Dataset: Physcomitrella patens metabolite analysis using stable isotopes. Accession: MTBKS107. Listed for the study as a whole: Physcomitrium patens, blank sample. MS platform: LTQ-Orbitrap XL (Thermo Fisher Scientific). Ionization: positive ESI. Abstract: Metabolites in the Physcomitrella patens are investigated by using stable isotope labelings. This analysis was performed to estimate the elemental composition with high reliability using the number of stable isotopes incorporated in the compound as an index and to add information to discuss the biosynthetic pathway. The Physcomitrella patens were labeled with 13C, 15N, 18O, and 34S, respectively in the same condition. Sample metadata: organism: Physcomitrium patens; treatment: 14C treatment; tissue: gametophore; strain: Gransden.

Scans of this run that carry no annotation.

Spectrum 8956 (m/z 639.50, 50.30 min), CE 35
285.27 5, 287.33 6, 335.45 10, 337.31 9, 529.46 13, 547.45 55, 555.51 8, 565.48 14
603.60 5, 621.48 100

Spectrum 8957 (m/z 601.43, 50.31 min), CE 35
221.11 17, 222.19 9, 393.36 11, 394.32 11, 492.38 15, 509.22 13, 510.35 25, 566.44 19
583.40 29, 584.42 100

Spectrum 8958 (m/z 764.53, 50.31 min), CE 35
585.48 22, 589.33 4, 590.41 25, 591.46 5, 621.83 37, 622.50 100, 623.38 30, 730.62 12
731.23 86, 732.30 22

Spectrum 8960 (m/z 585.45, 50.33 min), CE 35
461.26 7, 475.31 18, 492.85 14, 493.56 27, 494.55 10, 511.36 16, 529.56 7, 566.56 11
567.47 100, 568.55 27

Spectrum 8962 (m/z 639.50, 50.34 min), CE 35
285.32 5, 287.23 7, 335.40 11, 337.25 8, 529.36 14, 547.52 45, 555.47 7, 565.54 16
603.57 6, 621.42 100

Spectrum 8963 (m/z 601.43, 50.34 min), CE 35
221.09 15, 393.33 9, 394.36 8, 491.43 7, 492.42 8, 509.58 15, 510.38 17, 566.48 15
583.42 38, 584.38 100

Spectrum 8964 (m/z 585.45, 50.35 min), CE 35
476.48 13, 488.47 6, 493.46 15, 494.44 44, 511.56 7, 512.46 20, 530.46 7, 550.40 8
567.62 36, 568.54 100

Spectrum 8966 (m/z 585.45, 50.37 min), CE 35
309.40 6, 461.30 7, 475.43 15, 493.41 37, 494.47 11, 501.41 10, 511.39 23, 566.52 10
567.46 100, 568.50 30

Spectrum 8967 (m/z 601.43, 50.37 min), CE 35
209.11 4, 221.12 20, 301.29 5, 393.43 12, 491.30 13, 508.75 6, 509.44 27, 565.35 13
583.33 100, 584.29 6

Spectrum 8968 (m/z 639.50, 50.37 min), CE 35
285.30 6, 287.35 5, 335.45 10, 337.23 8, 529.44 13, 547.53 48, 555.35 6, 565.41 14
603.54 6, 621.43 100

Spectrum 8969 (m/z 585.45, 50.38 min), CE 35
475.57 10, 476.46 15, 493.29 16, 494.44 41, 502.44 7, 511.26 7, 512.41 18, 530.56 7
567.60 29, 568.48 100

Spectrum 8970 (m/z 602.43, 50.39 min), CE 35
221.21 15, 222.23 7, 393.29 7, 492.43 8, 509.38 10, 510.42 23, 566.43 11, 583.52 38
584.42 100, 585.37 7

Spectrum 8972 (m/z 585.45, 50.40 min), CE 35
475.44 16, 493.43 37, 494.45 13, 501.38 7, 511.37 20, 515.38 7, 529.25 8, 566.49 13
567.42 100, 568.49 32

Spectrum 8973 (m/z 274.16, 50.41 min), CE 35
105.00 2, 170.11 3, 196.15 100

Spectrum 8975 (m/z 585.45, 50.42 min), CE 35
475.46 8, 476.46 13, 493.39 16, 494.45 42, 511.52 8, 512.50 18, 516.58 6, 530.52 7
567.61 35, 568.56 100

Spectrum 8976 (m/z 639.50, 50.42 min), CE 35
285.36 6, 287.27 5, 335.32 11, 337.29 8, 529.39 15, 547.49 47, 555.41 7, 565.41 13
603.37 5, 621.41 100

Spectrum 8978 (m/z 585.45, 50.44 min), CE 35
461.40 8, 475.38 12, 492.49 6, 493.44 35, 494.53 9, 511.42 15, 515.41 8, 529.34 9
567.36 100, 568.42 25

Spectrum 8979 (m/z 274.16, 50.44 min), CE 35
105.03 2, 170.10 3, 196.15 100

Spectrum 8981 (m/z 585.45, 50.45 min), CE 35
475.51 7, 476.44 18, 493.43 21, 494.44 39, 502.39 5, 511.48 8, 512.50 18, 550.54 7
567.61 34, 568.49 100

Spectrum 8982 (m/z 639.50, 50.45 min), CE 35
285.33 7, 287.38 8, 335.35 10, 337.39 11, 529.53 11, 547.45 47, 555.54 6, 565.39 19
603.48 9, 621.41 100

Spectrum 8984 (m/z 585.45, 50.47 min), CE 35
335.34 6, 475.49 15, 493.46 35, 494.46 11, 511.32 19, 515.36 6, 549.40 6, 566.45 9
567.47 100, 568.47 26

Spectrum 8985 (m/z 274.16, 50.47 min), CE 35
170.12 3, 196.14 100

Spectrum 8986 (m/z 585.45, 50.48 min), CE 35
475.49 11, 476.49 17, 493.49 28, 494.47 34, 511.39 12, 512.44 17, 530.41 7, 550.59 9
567.57 67, 568.52 100

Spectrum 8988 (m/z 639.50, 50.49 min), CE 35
285.23 7, 287.34 7, 335.34 12, 337.38 9, 529.47 13, 547.47 47, 555.46 7, 565.47 15
603.64 6, 621.47 100

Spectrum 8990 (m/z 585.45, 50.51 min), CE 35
461.26 9, 475.52 15, 487.42 7, 493.46 36, 494.49 14, 511.34 18, 549.40 7, 566.38 16
567.47 100, 568.40 33

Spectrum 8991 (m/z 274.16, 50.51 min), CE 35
105.03 3, 170.12 3, 196.11 100

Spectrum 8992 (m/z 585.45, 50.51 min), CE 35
475.43 16, 476.44 15, 493.46 35, 494.42 36, 511.64 16, 512.49 16, 529.48 8, 549.51 8
567.47 77, 568.43 100

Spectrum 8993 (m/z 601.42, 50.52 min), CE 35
221.12 18, 301.17 6, 393.43 12, 491.33 15, 508.72 9, 509.42 27, 565.34 11, 582.76 39
583.41 100, 584.31 10

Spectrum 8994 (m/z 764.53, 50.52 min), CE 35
567.46 11, 585.41 72, 590.43 16, 591.33 7, 622.34 100, 623.40 21, 729.42 5, 730.87 30
731.52 36, 732.32 13

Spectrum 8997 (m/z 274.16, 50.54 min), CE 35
105.11 3, 170.08 4, 196.08 100

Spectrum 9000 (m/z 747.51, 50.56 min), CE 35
584.86 8, 585.53 76, 651.46 10, 663.32 11, 669.19 16, 675.40 8, 693.40 24, 711.42 30
728.61 13, 729.29 100

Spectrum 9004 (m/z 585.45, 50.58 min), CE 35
475.46 5, 476.34 14, 488.50 7, 493.47 15, 494.46 36, 502.41 7, 511.65 7, 512.46 16
567.68 29, 568.45 100

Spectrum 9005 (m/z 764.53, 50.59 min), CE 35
567.47 14, 585.53 100, 590.33 17, 621.71 24, 622.48 83, 623.50 28, 729.47 7, 731.19 61
732.30 17, 746.53 8

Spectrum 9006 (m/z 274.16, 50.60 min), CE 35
105.06 2, 170.20 3, 196.15 100

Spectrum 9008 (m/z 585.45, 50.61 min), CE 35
461.42 8, 475.31 22, 492.13 10, 493.39 37, 494.45 17, 511.40 17, 512.51 8, 566.57 17
567.49 100, 568.37 33

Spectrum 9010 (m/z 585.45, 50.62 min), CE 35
475.44 7, 476.43 17, 493.41 21, 494.43 45, 502.53 6, 511.53 12, 512.45 17, 550.52 9
567.58 40, 568.46 100

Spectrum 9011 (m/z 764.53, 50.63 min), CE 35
567.39 15, 585.39 97, 590.36 23, 621.33 14, 622.42 100, 623.55 23, 729.40 11, 731.28 54
732.30 16, 746.60 8

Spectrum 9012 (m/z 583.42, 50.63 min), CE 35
209.25 10, 221.12 28, 283.34 9, 375.39 15, 377.36 10, 403.26 9, 425.47 13, 491.35 100
547.39 10, 565.38 99

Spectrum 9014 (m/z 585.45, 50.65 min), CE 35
335.40 6, 475.44 18, 487.36 9, 492.50 10, 493.41 31, 494.40 10, 511.39 16, 566.44 18
567.45 100, 568.49 29

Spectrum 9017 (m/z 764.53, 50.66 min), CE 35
567.34 7, 585.41 100, 590.49 15, 621.68 13, 622.43 85, 623.34 21, 729.46 8, 731.18 50
732.36 13, 745.44 8

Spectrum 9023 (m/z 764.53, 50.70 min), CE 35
567.48 14, 584.88 11, 585.50 100, 590.46 19, 621.85 24, 622.50 79, 623.46 24, 731.28 51
732.35 14, 745.56 11

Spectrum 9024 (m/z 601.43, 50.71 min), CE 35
221.13 25, 222.20 9, 393.31 10, 491.42 11, 492.50 16, 509.36 30, 510.46 40, 566.52 17
583.62 62, 584.44 100

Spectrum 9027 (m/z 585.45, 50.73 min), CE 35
309.35 6, 461.40 7, 475.41 17, 493.46 37, 501.31 8, 511.48 17, 515.50 6, 529.52 6
549.52 6, 567.42 100

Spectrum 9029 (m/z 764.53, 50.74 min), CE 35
567.43 12, 585.51 100, 589.81 6, 590.53 11, 621.67 15, 622.47 62, 623.54 25, 729.05 11
731.21 58, 732.26 16

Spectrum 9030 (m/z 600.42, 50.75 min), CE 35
221.14 78, 222.20 19, 391.32 24, 392.24 39, 419.44 30, 442.49 23, 508.22 81, 581.40 29
582.42 100, 583.29 24

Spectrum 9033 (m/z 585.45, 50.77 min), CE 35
335.33 7, 461.34 8, 475.38 18, 487.43 7, 493.49 46, 501.54 7, 511.45 21, 529.51 8
549.47 7, 567.40 100

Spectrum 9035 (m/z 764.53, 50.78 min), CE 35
567.40 15, 585.45 100, 590.40 17, 591.50 9, 621.67 21, 622.42 82, 623.48 26, 731.27 62
732.37 21, 746.47 10

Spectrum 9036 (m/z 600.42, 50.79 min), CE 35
221.12 60, 222.14 19, 391.26 24, 392.27 31, 419.39 20, 420.34 20, 507.23 19, 508.35 54
581.36 35, 582.36 100

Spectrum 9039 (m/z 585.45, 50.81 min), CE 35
447.40 6, 461.51 8, 475.41 18, 487.45 7, 492.75 6, 493.43 44, 511.44 21, 529.37 6
549.56 6, 567.38 100

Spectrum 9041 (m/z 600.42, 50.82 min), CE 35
221.06 79, 222.21 25, 391.34 25, 392.26 33, 419.37 17, 420.22 23, 508.38 42, 564.55 17
581.52 23, 582.48 100

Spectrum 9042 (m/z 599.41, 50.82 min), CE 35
221.13 89, 287.22 14, 299.33 17, 387.27 14, 391.22 45, 419.38 28, 427.47 14, 507.33 52
563.40 17, 581.34 100

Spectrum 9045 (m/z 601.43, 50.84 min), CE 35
221.19 16, 222.18 12, 394.36 8, 491.44 8, 492.41 14, 509.44 18, 510.41 44, 566.38 14
583.64 31, 584.45 100

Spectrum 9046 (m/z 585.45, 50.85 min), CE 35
461.37 7, 475.36 17, 487.39 7, 492.39 11, 493.44 43, 501.26 7, 511.41 15, 549.46 7
566.53 15, 567.47 100

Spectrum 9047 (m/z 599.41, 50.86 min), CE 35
221.23 100, 299.33 18, 387.30 12, 391.33 43, 419.29 29, 427.35 14, 431.33 22, 507.38 48
543.27 19, 581.48 75

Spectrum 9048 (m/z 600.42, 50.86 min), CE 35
221.15 98, 222.19 40, 391.30 47, 392.30 43, 419.31 28, 420.30 25, 508.24 55, 564.36 21
581.61 62, 582.41 100

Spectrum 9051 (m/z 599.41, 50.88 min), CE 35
221.13 100, 299.15 21, 365.34 16, 387.24 16, 391.41 46, 419.33 30, 431.23 19, 507.42 54
563.49 17, 581.34 93

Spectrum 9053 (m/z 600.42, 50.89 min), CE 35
221.14 95, 222.16 35, 391.39 38, 392.39 43, 419.28 24, 420.32 28, 508.30 39, 542.36 28
581.85 75, 582.50 100

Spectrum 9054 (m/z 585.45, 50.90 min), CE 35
461.33 7, 475.44 16, 487.35 9, 492.57 16, 493.55 47, 501.34 7, 511.54 17, 549.42 8
566.49 15, 567.41 100

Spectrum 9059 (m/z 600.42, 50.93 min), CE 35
221.12 67, 222.15 29, 391.40 21, 392.37 28, 419.30 26, 420.41 22, 507.54 19, 508.49 25
581.41 37, 582.42 100

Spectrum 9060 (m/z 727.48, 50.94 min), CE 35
423.32 19, 461.31 34, 479.12 19, 545.16 22, 546.45 22, 675.21 20, 693.13 27, 693.74 22
710.70 56, 711.54 100

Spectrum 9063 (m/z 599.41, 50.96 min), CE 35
221.10 100, 247.26 15, 299.32 19, 391.41 41, 419.23 30, 427.35 14, 431.29 21, 507.49 37
543.40 14, 581.37 99

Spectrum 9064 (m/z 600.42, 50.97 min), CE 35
221.13 88, 222.12 29, 391.29 19, 392.25 35, 419.28 23, 420.36 21, 442.22 21, 507.24 22
508.40 45, 582.45 100

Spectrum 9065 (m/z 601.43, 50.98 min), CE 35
221.16 18, 222.20 8, 393.41 10, 394.46 5, 492.39 17, 509.37 20, 510.37 42, 566.46 12
583.39 31, 584.39 100

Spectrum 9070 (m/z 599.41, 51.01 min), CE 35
221.11 99, 299.30 16, 391.34 48, 419.31 26, 427.38 14, 431.41 15, 507.34 46, 543.28 19
563.36 18, 581.40 100

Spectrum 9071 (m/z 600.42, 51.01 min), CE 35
221.17 51, 222.23 24, 299.03 14, 392.24 31, 419.30 23, 420.42 18, 432.42 15, 507.57 21
508.39 27, 582.41 100

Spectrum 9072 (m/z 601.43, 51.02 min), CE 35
221.13 14, 222.13 9, 394.30 8, 491.30 8, 492.47 13, 509.37 15, 510.33 45, 566.49 13
583.34 28, 584.32 100

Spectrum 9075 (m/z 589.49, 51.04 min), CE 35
311.30 3, 463.35 4, 477.40 14, 479.38 6, 491.36 15, 497.45 27, 505.39 9, 515.42 14
533.49 4, 571.45 100

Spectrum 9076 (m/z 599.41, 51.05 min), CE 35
221.16 98, 247.18 15, 299.36 15, 387.36 16, 391.17 50, 419.31 39, 431.44 17, 507.28 58
543.40 21, 581.43 100

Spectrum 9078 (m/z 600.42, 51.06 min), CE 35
221.15 63, 222.23 22, 392.28 34, 432.36 16, 442.33 20, 507.43 16, 508.40 43, 544.34 30
564.30 19, 582.45 100

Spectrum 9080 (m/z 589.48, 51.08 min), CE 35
477.45 10, 479.39 6, 491.40 16, 497.45 30, 498.48 10, 505.46 9, 515.50 17, 570.87 15
571.49 100, 572.50 35

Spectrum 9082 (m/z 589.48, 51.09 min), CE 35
477.33 8, 478.42 11, 491.42 9, 492.49 11, 497.46 20, 498.48 24, 515.43 8, 516.55 14
571.44 50, 572.48 100

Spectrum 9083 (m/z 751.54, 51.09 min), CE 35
337.22 7, 569.54 9, 589.54 100, 613.61 8, 691.53 7, 697.35 8, 715.33 25, 732.40 11
733.38 93, 751.59 39

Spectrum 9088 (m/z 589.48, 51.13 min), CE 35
478.38 8, 480.51 6, 491.46 8, 492.49 11, 497.43 12, 498.48 27, 515.43 8, 516.51 12
571.50 32, 572.51 100

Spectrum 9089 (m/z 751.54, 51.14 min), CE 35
481.43 8, 589.38 100, 651.27 23, 655.49 7, 663.44 10, 669.19 9, 715.41 14, 732.65 10
733.34 76, 751.69 50

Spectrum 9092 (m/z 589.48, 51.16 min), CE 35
477.47 10, 479.46 5, 491.48 13, 497.44 29, 498.50 12, 505.37 7, 515.40 13, 570.81 11
571.51 100, 572.50 30

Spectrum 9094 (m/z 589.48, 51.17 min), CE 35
477.39 14, 491.52 15, 492.42 11, 497.53 24, 498.52 29, 505.50 9, 515.48 14, 516.50 13
571.46 78, 572.46 100

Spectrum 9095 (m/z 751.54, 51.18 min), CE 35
481.19 10, 569.49 11, 588.80 13, 589.46 100, 663.51 12, 697.42 17, 715.48 21, 732.74 38
733.51 46, 751.50 26

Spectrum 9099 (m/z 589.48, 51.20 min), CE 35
477.38 7, 478.38 8, 480.49 6, 492.47 10, 497.50 11, 498.43 24, 506.44 7, 516.40 12
571.49 26, 572.49 100

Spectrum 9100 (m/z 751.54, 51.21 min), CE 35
337.29 6, 587.75 7, 589.50 100, 634.47 6, 662.69 6, 691.31 7, 697.62 9, 715.27 19
733.26 83, 751.51 22

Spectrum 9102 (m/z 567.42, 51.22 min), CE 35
209.23 12, 221.23 22, 359.47 26, 387.34 12, 427.58 15, 445.41 18, 475.33 33, 511.39 22
548.78 17, 549.56 100

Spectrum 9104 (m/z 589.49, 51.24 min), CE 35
337.16 5, 477.36 8, 479.48 5, 491.46 12, 497.39 24, 498.54 8, 505.47 6, 515.42 12
571.41 100, 572.46 27

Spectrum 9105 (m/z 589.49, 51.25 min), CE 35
477.41 10, 491.45 14, 492.43 15, 497.47 22, 498.56 33, 505.39 9, 515.39 11, 516.53 13
571.65 84, 572.53 100

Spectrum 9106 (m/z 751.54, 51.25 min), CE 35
407.34 6, 569.39 6, 589.40 100, 617.36 7, 679.39 7, 697.52 11, 715.50 31, 732.76 25
733.49 52, 751.77 16

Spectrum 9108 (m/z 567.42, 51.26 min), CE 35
173.18 10, 221.23 17, 359.23 28, 387.38 11, 427.32 20, 445.23 11, 475.45 20, 511.30 13
531.59 11, 549.41 100

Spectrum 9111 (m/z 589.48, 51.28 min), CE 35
478.42 9, 491.46 9, 492.45 10, 497.37 17, 498.55 26, 506.48 7, 515.40 10, 516.45 12
571.48 49, 572.47 100

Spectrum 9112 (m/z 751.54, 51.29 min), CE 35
569.73 4, 587.45 4, 589.51 100, 663.21 9, 669.70 4, 697.30 10, 715.23 10, 732.76 24
733.47 61, 751.50 16

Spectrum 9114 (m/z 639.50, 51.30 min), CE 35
287.29 6, 335.36 9, 337.31 7, 527.55 6, 529.47 16, 547.01 12, 547.65 35, 555.54 7
565.40 14, 621.38 100

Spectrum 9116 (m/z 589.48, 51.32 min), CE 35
477.31 9, 479.44 5, 491.40 16, 497.42 28, 498.44 7, 505.38 7, 515.43 11, 553.53 5
571.47 100, 572.48 24

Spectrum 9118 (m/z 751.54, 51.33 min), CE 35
453.21 7, 481.37 8, 589.41 100, 634.71 6, 635.40 5, 697.51 14, 715.54 30, 732.88 41
733.62 31, 751.49 24

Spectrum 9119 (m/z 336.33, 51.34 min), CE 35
184.22 4, 198.25 5, 212.26 5, 226.28 6, 238.24 6, 240.28 6, 252.20 5, 254.35 4
301.36 43, 319.30 100

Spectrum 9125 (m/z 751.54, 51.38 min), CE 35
407.21 6, 589.42 100, 679.65 10, 687.48 7, 697.45 9, 705.37 7, 715.52 27, 732.54 24
733.30 62, 751.48 37

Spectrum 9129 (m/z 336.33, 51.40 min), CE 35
184.20 4, 198.17 5, 212.28 5, 226.25 6, 240.35 6, 252.30 4, 266.28 4, 280.33 4
301.31 42, 319.27 100

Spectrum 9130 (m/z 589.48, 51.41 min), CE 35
478.36 9, 480.51 7, 491.44 6, 492.47 11, 497.47 12, 498.45 27, 506.37 7, 516.45 14
571.60 36, 572.51 100

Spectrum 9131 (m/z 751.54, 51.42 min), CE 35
309.31 6, 417.19 7, 453.43 6, 587.55 5, 589.43 100, 697.31 13, 715.40 14, 732.53 11
733.29 60, 751.67 22

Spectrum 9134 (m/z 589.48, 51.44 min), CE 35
477.34 11, 479.43 7, 491.43 15, 497.42 25, 498.54 9, 505.46 6, 515.43 14, 570.88 14
571.55 100, 572.57 27

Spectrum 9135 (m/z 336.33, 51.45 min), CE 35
184.16 4, 198.25 4, 226.28 5, 238.34 4, 240.25 7, 252.32 5, 254.31 4, 266.20 4
301.38 41, 319.30 100

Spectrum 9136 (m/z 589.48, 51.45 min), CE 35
491.46 6, 492.44 10, 497.57 12, 498.54 23, 506.47 7, 515.43 6, 516.43 12, 531.35 8
571.55 30, 572.53 100

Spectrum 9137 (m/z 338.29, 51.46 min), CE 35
106.12 9, 134.09 100, 135.17 5, 226.21 9, 266.21 22, 267.19 32, 282.22 9, 320.21 5
321.27 8, 338.34 43

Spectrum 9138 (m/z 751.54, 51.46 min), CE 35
481.32 11, 588.93 10, 589.56 100, 663.33 10, 664.57 12, 697.54 11, 715.51 12, 732.50 25
733.20 73, 751.56 27

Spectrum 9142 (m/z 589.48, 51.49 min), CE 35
478.41 9, 491.40 9, 492.43 12, 497.45 13, 498.47 26, 515.47 8, 516.42 11, 531.27 7
571.48 36, 572.48 100

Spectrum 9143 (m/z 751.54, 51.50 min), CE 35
453.14 7, 589.31 100, 634.32 7, 663.37 13, 664.47 6, 687.31 5, 697.53 13, 715.55 15
733.26 64, 751.56 56

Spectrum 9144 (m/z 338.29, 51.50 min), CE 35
106.12 9, 134.05 100, 226.25 7, 266.35 26, 267.24 26, 282.30 8, 303.38 5, 320.34 10
321.38 8, 338.31 45

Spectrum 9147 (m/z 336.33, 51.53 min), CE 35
198.17 5, 212.30 5, 226.21 7, 238.30 4, 240.27 7, 252.31 4, 266.31 4, 280.33 4
301.35 43, 319.25 100

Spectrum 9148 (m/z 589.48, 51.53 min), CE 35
477.49 8, 478.53 8, 491.62 9, 492.54 10, 497.41 13, 498.46 26, 516.47 11, 531.26 10
571.50 32, 572.46 100

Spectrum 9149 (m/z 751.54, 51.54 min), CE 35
587.67 12, 588.84 17, 589.48 100, 608.24 7, 663.18 7, 673.36 9, 715.61 7, 732.33 8
733.31 58, 751.60 51

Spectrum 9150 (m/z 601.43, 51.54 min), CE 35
221.10 22, 222.20 7, 287.26 6, 301.25 7, 393.34 15, 491.36 19, 509.35 44, 565.43 21
582.74 21, 583.40 100

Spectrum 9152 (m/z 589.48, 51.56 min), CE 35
477.40 10, 479.41 5, 491.33 11, 497.37 24, 498.40 9, 505.36 7, 515.46 14, 553.53 4
571.40 100, 572.48 27

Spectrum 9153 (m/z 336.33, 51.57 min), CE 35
184.25 4, 198.26 4, 212.20 5, 226.33 6, 238.32 4, 240.31 7, 252.23 4, 254.33 4
301.32 41, 319.25 100

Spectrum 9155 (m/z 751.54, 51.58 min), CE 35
588.79 21, 589.50 100, 663.87 12, 664.51 11, 679.50 8, 714.72 11, 715.45 20, 732.61 16
733.41 41, 751.56 85

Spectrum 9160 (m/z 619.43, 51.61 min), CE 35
353.23 12, 527.41 28, 528.37 69, 529.34 67, 541.37 18, 561.28 33, 562.38 12, 585.48 14
602.46 44, 603.42 100

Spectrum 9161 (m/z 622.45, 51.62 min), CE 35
354.30 20, 527.43 16, 528.50 36, 529.46 62, 530.34 42, 547.40 15, 562.28 18, 586.45 25
603.53 65, 604.35 100

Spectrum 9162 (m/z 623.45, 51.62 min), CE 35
528.32 9, 529.32 23, 530.43 40, 531.49 26, 542.36 14, 543.35 12, 586.45 8, 587.50 15
604.53 33, 605.39 100

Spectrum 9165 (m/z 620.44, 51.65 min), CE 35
354.29 9, 355.36 9, 528.38 38, 529.42 66, 530.43 49, 542.39 16, 562.30 13, 586.54 17
603.59 45, 604.42 100

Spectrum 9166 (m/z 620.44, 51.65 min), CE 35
223.26 12, 527.41 37, 528.48 80, 529.42 69, 541.43 17, 561.26 31, 585.50 17, 602.59 51
603.48 100, 620.48 14

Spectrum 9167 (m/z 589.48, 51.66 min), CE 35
311.37 4, 477.38 8, 479.43 6, 491.35 12, 496.53 6, 497.51 25, 505.28 6, 515.44 10
533.40 4, 571.44 100

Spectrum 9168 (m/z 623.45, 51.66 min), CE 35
222.30 8, 528.50 9, 529.40 25, 530.43 47, 531.49 32, 542.39 8, 543.44 15, 587.49 23
604.61 38, 605.40 100

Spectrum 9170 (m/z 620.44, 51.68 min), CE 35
527.55 39, 528.46 55, 529.34 56, 540.39 37, 541.39 68, 542.48 26, 585.41 33, 602.62 77
603.45 100, 604.37 83

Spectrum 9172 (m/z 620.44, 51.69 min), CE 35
527.37 27, 528.38 61, 529.50 63, 541.29 17, 561.34 30, 562.43 12, 585.49 18, 602.39 41
603.51 100, 620.52 13
